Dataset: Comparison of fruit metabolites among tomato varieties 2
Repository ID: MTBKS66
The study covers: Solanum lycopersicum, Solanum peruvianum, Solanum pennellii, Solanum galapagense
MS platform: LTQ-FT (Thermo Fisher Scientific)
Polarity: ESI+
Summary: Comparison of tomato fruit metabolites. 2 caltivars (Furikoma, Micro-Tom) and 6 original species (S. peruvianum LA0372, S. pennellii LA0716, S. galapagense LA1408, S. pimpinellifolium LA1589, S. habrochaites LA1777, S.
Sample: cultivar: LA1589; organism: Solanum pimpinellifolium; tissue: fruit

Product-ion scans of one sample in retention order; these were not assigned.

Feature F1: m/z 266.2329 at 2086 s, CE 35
166.0667; 10 / 167.1981; 9 / 174.0357; 7 / 202.0094; 61 / 238.0385; 100 / 249.1062; 54

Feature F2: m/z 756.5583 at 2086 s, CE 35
302.3055; 16 / 381.1979; 17 / 434.1332; 36 / 444.5165; 12 / 445.9940; 40 / 468.9636; 68 / 476.4447; 77 / 478.3385; 85 / 496.5521; 30 / 500.4351; 100 / 513.4873; 91 / 584.2383; 28 / 593.0614; 31 / 594.0912; 24 / 594.9023; 28 / 615.6574; 24 / 636.3159; 43 / 651.6497; 23 / 657.9736; 25 / 666.1773; 21 / 673.3685; 47 / 676.3961; 51 / 678.0129; 43 / 728.1634; 36 / 729.0050; 77 / 738.1290; 49 / 739.6213; 70 / 740.7869; 15

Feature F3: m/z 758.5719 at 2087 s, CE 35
384.0829; 9 / 429.3826; 10 / 478.3617; 45 / 496.2503; 48 / 497.5554; 14 / 502.3757; 100 / 520.4718; 25 / 575.5296; 14 / 596.3610; 5 / 607.9449; 5 / 617.6108; 18 / 664.3391; 11 / 669.4024; 31 / 722.0508; 11 / 740.2263; 18

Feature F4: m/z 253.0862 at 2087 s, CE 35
103.0874; 5 / 129.0400; 9 / 151.1145; 100 / 225.1257; 4 / 238.2140; 15 / 239.1272; 8

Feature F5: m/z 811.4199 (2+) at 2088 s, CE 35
666.1926; 21 / 666.9011; 4 / 679.8951; 17 / 680.5200; 60 / 722.7444; 16 / 723.5765; 5 / 728.0695; 8 / 736.4983; 52 / 737.1124; 100 / 788.2902; 22 / 788.9019; 8 / 793.5978; 14 / 802.1525; 6 / 994.4405; 4 / 1065.4326; 6 / 1066.4760; 8 / 1164.4845; 12 / 1165.4592; 24 / 1166.5024; 7 / 1221.5026; 5 / 1222.5315; 8

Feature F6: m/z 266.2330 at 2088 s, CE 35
166.1233; 9 / 167.1464; 6 / 173.9703; 5 / 201.9996; 55 / 203.1180; 5 / 223.0153; 5 / 237.9434; 100 / 238.9839; 5 / 248.3057; 13 / 249.1668; 63

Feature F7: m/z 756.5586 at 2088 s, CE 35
453.0852; 5 / 478.3969; 19 / 496.3625; 100 / 500.7999; 7 / 518.5729; 4 / 541.1951; 6 / 573.2768; 36 / 576.2770; 12 / 592.4343; 7 / 594.1888; 5 / 597.5685; 10 / 611.5427; 18 / 636.8573; 20 / 687.6581; 25 / 695.5200; 7 / 699.9919; 16 / 722.5148; 6 / 734.2083; 23 / 737.3663; 24 / 738.3970; 44 / 739.3596; 14

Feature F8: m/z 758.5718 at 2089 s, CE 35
443.3588; 5 / 478.1764; 54 / 496.3735; 75 / 497.6542; 6 / 502.4506; 100 / 575.5266; 4 / 596.1148; 12 / 615.7350; 24 / 726.6016; 18 / 740.3123; 31

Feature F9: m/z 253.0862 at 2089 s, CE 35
129.0421; 7 / 151.0392; 100 / 167.1889; 8 / 197.1312; 4 / 225.2165; 18 / 238.1825; 15 / 239.1891; 6

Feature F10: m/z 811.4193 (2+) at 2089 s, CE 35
666.5306; 8 / 679.9805; 16 / 680.6484; 35 / 723.1509; 13 / 727.8420; 4 / 736.9226; 100 / 788.3859; 12 / 789.0281; 5 / 793.7039; 9 / 1066.5516; 6 / 1164.6405; 6 / 1165.5312; 13 / 1166.5549; 5 / 1222.5183; 5

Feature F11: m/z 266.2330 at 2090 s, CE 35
166.1031; 12 / 167.1054; 4 / 174.0488; 9 / 202.0873; 70 / 222.9652; 5 / 237.9992; 100 / 249.1174; 40

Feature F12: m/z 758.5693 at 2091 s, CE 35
261.0419; 10 / 281.2010; 15 / 348.4257; 21 / 478.4365; 100 / 479.3639; 53 / 496.3860; 88 / 500.4349; 41 / 502.2466; 75 / 505.4706; 7 / 520.5003; 11 / 575.6161; 33 / 585.9775; 24 / 712.3538; 37 / 740.0826; 42

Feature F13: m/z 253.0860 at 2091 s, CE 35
128.9868; 12 / 151.1313; 100 / 225.1350; 11 / 235.0754; 4 / 238.0537; 15 / 239.1441; 5

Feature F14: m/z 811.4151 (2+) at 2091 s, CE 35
666.1622; 11 / 680.2654; 55 / 680.9489; 21 / 722.8199; 12 / 723.4926; 7 / 728.4638; 4 / 736.7679; 100 / 737.5510; 37 / 788.5250; 26 / 793.6482; 9 / 802.0403; 4 / 995.3727; 5 / 1065.4025; 5 / 1066.4590; 8 / 1164.7288; 10 / 1165.5428; 22 / 1166.5237; 5 / 1222.5320; 10

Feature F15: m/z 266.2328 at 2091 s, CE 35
166.0837; 15 / 167.0161; 5 / 174.0269; 11 / 202.0184; 61 / 237.9789; 100 / 249.0971; 67

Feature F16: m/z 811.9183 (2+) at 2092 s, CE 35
666.1036; 9 / 666.9792; 10 / 680.2095; 26 / 680.9768; 57 / 723.2945; 21 / 728.2918; 6 / 729.1282; 5 / 736.8320; 48 / 737.5315; 100 / 788.9988; 28 / 793.7166; 5 / 794.5158; 9 / 1066.4250; 7 / 1067.4175; 7 / 1164.5508; 5 / 1165.6343; 17 / 1166.5706; 17 / 1222.5388; 5 / 1223.4897; 8

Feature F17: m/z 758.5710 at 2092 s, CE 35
295.2287; 13 / 341.2087; 35 / 422.3250; 22 / 429.1149; 19 / 450.4538; 22 / 478.3566; 44 / 496.4171; 82 / 502.3598; 100 / 520.4803; 6 / 531.3676; 26 / 544.5461; 17 / 569.4099; 10 / 575.4604; 48 / 596.1378; 13 / 617.4190; 15 / 618.4827; 12 / 740.0211; 27

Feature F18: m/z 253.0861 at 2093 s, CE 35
129.1332; 10 / 151.1398; 100 / 152.1713; 5 / 167.1741; 5 / 197.0175; 4 / 225.1366; 9 / 235.2102; 7 / 238.0673; 16 / 239.0260; 8

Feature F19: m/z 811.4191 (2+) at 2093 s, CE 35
666.2280; 15 / 680.2404; 49 / 680.9980; 22 / 722.8353; 11 / 723.6938; 5 / 728.4527; 6 / 736.7858; 100 / 737.4968; 39 / 788.5004; 22 / 794.2240; 6 / 802.1387; 4 / 995.4395; 5 / 1066.4912; 7 / 1164.6111; 11 / 1165.5729; 19 / 1166.5664; 7 / 1222.4768; 7

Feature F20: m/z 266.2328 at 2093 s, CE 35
166.0145; 8 / 174.0701; 6 / 202.0828; 37 / 238.0471; 70 / 249.0117; 100

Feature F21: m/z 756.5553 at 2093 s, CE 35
240.0882; 16 / 313.2416; 51 / 362.2814; 44 / 413.1503; 29 / 429.8276; 22 / 441.3666; 25 / 445.5107; 29 / 476.2164; 10 / 478.2734; 100 / 496.5625; 51 / 500.4946; 98 / 518.0587; 28 / 520.6414; 22 / 544.8075; 29 / 573.4507; 31 / 576.3262; 11 / 592.3824; 28 / 593.5125; 8 / 594.3183; 26 / 628.1359; 25 / 636.7228; 14 / 670.6301; 9 / 689.2966; 78 / 695.4660; 15 / 696.3577; 68 / 727.6578; 62 / 738.3521; 70 / 739.1519; 22

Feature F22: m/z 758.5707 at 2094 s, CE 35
335.6814; 21 / 372.3648; 7 / 478.0663; 16 / 496.3298; 92 / 497.3060; 5 / 502.4153; 100 / 509.3572; 35 / 520.2009; 15 / 573.6512; 16 / 575.3824; 57 / 589.6133; 14 / 595.3442; 7 / 602.1880; 10

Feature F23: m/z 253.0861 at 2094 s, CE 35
147.0992; 4 / 151.0264; 100 / 197.0786; 5 / 225.0522; 7 / 235.0871; 7 / 238.2894; 22 / 239.2791; 6

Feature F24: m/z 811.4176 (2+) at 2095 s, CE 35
666.4213; 13 / 680.4213; 55 / 722.7647; 8 / 728.0933; 5 / 736.9446; 100 / 788.3221; 13 / 789.1926; 6 / 793.5801; 6 / 1066.4656; 5 / 1164.4895; 8 / 1165.5215; 15 / 1166.6194; 6 / 1222.5623; 6

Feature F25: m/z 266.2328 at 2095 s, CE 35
166.0451; 10 / 167.1355; 7 / 174.0973; 5 / 202.0823; 51 / 230.1960; 4 / 238.0724; 100 / 249.1095; 94

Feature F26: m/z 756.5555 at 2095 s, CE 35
396.2595; 18 / 419.4664; 4 / 446.4648; 13 / 447.4706; 9 / 467.2909; 9 / 478.3480; 21 / 496.0991; 4 / 500.3323; 89 / 502.2914; 52 / 513.0318; 7 / 516.8227; 17 / 522.6062; 5 / 531.2266; 12 / 568.1762; 15 / 584.6889; 29 / 594.3672; 6 / 604.5614; 18 / 615.3414; 34 / 678.4219; 19 / 738.3438; 100

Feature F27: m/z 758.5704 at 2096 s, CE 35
366.2816; 7 / 372.2139; 7 / 478.3858; 38 / 496.3693; 100 / 501.6840; 11 / 502.2995; 93 / 516.0951; 8 / 520.6058; 21 / 575.3425; 11 / 578.8062; 5 / 607.8996; 12 / 633.1190; 18 / 694.2847; 36 / 705.9889; 37 / 713.3792; 10 / 717.2352; 16 / 723.3571; 8 / 740.5623; 8

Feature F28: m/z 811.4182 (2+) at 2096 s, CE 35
666.2183; 16 / 667.0137; 5 / 680.2351; 56 / 680.9731; 19 / 722.9228; 14 / 728.0929; 8 / 736.7908; 100 / 737.4785; 37 / 788.5562; 29 / 793.7186; 7 / 1065.5802; 6 / 1066.5127; 8 / 1164.6033; 7 / 1165.4891; 18 / 1166.5513; 7 / 1221.5093; 4 / 1222.4899; 8

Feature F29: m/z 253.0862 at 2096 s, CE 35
129.1678; 13 / 151.1012; 100 / 179.0337; 7 / 197.1008; 4 / 225.1409; 7 / 235.1227; 9 / 238.1689; 18 / 239.0703; 5

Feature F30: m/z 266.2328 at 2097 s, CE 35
166.0973; 10 / 167.1399; 8 / 174.1009; 7 / 202.0196; 49 / 223.0248; 5 / 237.9400; 100 / 249.1185; 90

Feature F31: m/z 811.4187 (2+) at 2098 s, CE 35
666.2849; 13 / 680.2553; 49 / 681.0060; 17 / 722.7549; 11 / 736.7668; 100 / 737.4407; 35 / 788.3533; 19 / 789.0690; 10 / 793.5371; 10 / 802.1265; 6 / 995.5293; 4 / 1065.4708; 4 / 1066.4277; 8 / 1164.4957; 9 / 1165.4846; 18 / 1166.4902; 5 / 1222.5693; 8

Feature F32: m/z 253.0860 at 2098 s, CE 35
129.0413; 8 / 151.0376; 100 / 167.1358; 4 / 179.1898; 6 / 197.1363; 5 / 207.1741; 5 / 225.1014; 10 / 235.0137; 6 / 238.1518; 25 / 239.1322; 4

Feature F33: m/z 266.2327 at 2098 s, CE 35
166.1743; 10 / 167.0672; 5 / 174.0836; 8 / 194.9279; 5 / 202.0813; 69 / 237.9218; 100 / 249.1388; 51

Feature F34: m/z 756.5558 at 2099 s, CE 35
359.1294; 19 / 369.1720; 17 / 451.2479; 18 / 478.3590; 36 / 495.2677; 17 / 496.3541; 55 / 500.5585; 100 / 518.5297; 12 / 545.4818; 12 / 568.4922; 17 / 573.6987; 20 / 575.4169; 16 / 615.4063; 75 / 616.3008; 11 / 628.2391; 34 / 639.1258; 5 / 658.4792; 8 / 684.1240; 4 / 711.5418; 31 / 712.4537; 11 / 713.3912; 8 / 727.8384; 4 / 729.2353; 20 / 738.3245; 57

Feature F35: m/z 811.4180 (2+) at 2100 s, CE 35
666.2050; 11 / 666.8928; 5 / 680.4258; 54 / 681.4509; 5 / 722.8441; 12 / 723.4919; 4 / 727.8765; 5 / 736.3146; 13 / 736.9933; 100 / 788.4324; 23 / 793.6360; 10 / 1066.4725; 9 / 1164.6296; 9 / 1165.5745; 15 / 1222.5048; 8

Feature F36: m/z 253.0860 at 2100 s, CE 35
129.0682; 10 / 151.0304; 100 / 197.2274; 6 / 238.1629; 11

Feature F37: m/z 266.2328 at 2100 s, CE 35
166.0727; 9 / 167.0402; 5 / 174.0531; 7 / 201.9773; 51 / 238.0336; 89 / 248.3147; 15 / 249.1593; 100 / 257.8568; 4

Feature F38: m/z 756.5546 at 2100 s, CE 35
234.1795; 13 / 236.1794; 9 / 336.2672; 16 / 370.3600; 15 / 386.1693; 39 / 432.9885; 58 / 463.4360; 12 / 475.8822; 10 / 478.4755; 45 / 479.4970; 13 / 485.3121; 24 / 495.1419; 9 / 496.5671; 82 / 500.7111; 49 / 512.5316; 52 / 518.2621; 49 / 529.7301; 8 / 587.7648; 14 / 592.7294; 23 / 609.3649; 33 / 671.0089; 31 / 672.7309; 63 / 699.9040; 20 / 720.3958; 18 / 724.4207; 9 / 737.8479; 46 / 738.5898; 100 / 739.4277; 47

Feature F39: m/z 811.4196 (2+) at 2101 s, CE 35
666.3368; 13 / 680.2675; 41 / 680.9603; 11 / 722.7491; 8 / 723.4124; 6 / 736.9526; 100 / 737.8598; 5 / 788.4947; 17 / 793.6021; 9 / 1066.5209; 6 / 1164.4945; 5 / 1165.4978; 19 / 1166.5720; 4 / 1222.4854; 6

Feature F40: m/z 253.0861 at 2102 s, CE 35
129.1387; 11 / 151.0578; 100 / 152.0964; 5 / 179.1042; 6 / 185.2343; 6 / 197.1817; 9 / 225.1191; 15 / 235.1635; 8 / 238.1254; 18

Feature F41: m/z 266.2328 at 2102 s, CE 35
166.1188; 9 / 167.1410; 6 / 174.1954; 7 / 202.0215; 52 / 238.0160; 100 / 249.2793; 38

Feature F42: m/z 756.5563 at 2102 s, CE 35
384.6852; 63 / 414.7311; 44 / 473.0536; 51 / 477.7453; 20 / 478.4160; 100 / 496.4556; 77 / 500.5305; 32 / 502.4781; 44 / 554.2538; 29 / 574.5500; 35 / 590.2673; 10 / 594.1755; 38 / 602.5043; 36 / 606.3967; 34 / 628.1236; 22 / 629.2772; 13 / 697.2945; 24 / 711.1365; 25 / 724.4709; 51 / 738.1806; 49

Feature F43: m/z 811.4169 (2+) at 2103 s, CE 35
666.1713; 12 / 666.9753; 6 / 680.1996; 39 / 680.9851; 8 / 722.7614; 9 / 723.4686; 4 / 728.4711; 4 / 736.9003; 100 / 788.3007; 13 / 788.9413; 5 / 793.5881; 5 / 1066.5095; 7 / 1164.6919; 8 / 1165.5162; 13 / 1222.4673; 8

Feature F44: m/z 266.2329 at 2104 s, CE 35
166.1278; 18 / 167.1006; 8 / 173.9405; 7 / 201.9970; 66 / 238.0342; 100 / 249.1144; 51

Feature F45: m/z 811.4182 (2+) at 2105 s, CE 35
666.1768; 12 / 666.9225; 4 / 679.8317; 11 / 680.4623; 47 / 722.8067; 11 / 736.7440; 100 / 737.4913; 28 / 788.3515; 14 / 789.0164; 8 / 793.5743; 9 / 1065.5586; 4 / 1066.4417; 7 / 1164.5144; 13 / 1165.5314; 18 / 1166.5203; 7 / 1222.6135; 7

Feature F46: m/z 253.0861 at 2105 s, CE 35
129.0663; 11 / 151.0706; 100 / 179.2026; 6 / 197.1676; 10 / 225.2669; 11 / 238.0621; 10 / 239.1361; 7

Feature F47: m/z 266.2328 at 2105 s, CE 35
166.0627; 13 / 174.0057; 6 / 202.0675; 60 / 238.0460; 100 / 249.1169; 66 / 257.7473; 8

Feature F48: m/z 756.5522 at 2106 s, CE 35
440.8729; 12 / 445.6745; 16 / 462.5013; 6 / 466.1429; 4 / 478.1647; 12 / 496.4078; 26 / 500.3644; 100 / 574.4963; 9 / 608.1459; 8 / 617.5983; 8 / 627.5677; 12 / 635.5980; 10 / 694.4753; 12 / 712.4737; 11 / 713.3314; 6 / 720.7603; 18 / 738.5316; 14

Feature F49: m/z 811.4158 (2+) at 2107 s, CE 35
666.3868; 12 / 679.9563; 15 / 680.6519; 39 / 722.9937; 12 / 728.0325; 5 / 736.9034; 100 / 737.9018; 6 / 788.5012; 21 / 793.5941; 12 / 995.4316; 4 / 1066.4036; 5 / 1164.5024; 7 / 1165.4485; 16 / 1166.4359; 4 / 1222.5073; 6

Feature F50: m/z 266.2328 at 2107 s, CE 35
166.1711; 15 / 167.1046; 5 / 174.0508; 6 / 202.0756; 47 / 238.0131; 100 / 249.2309; 59

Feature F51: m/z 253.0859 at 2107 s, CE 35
129.1611; 18 / 151.0589; 100 / 152.0977; 10 / 167.1125; 4 / 179.1291; 4 / 208.0030; 6 / 225.1114; 6 / 238.2388; 24
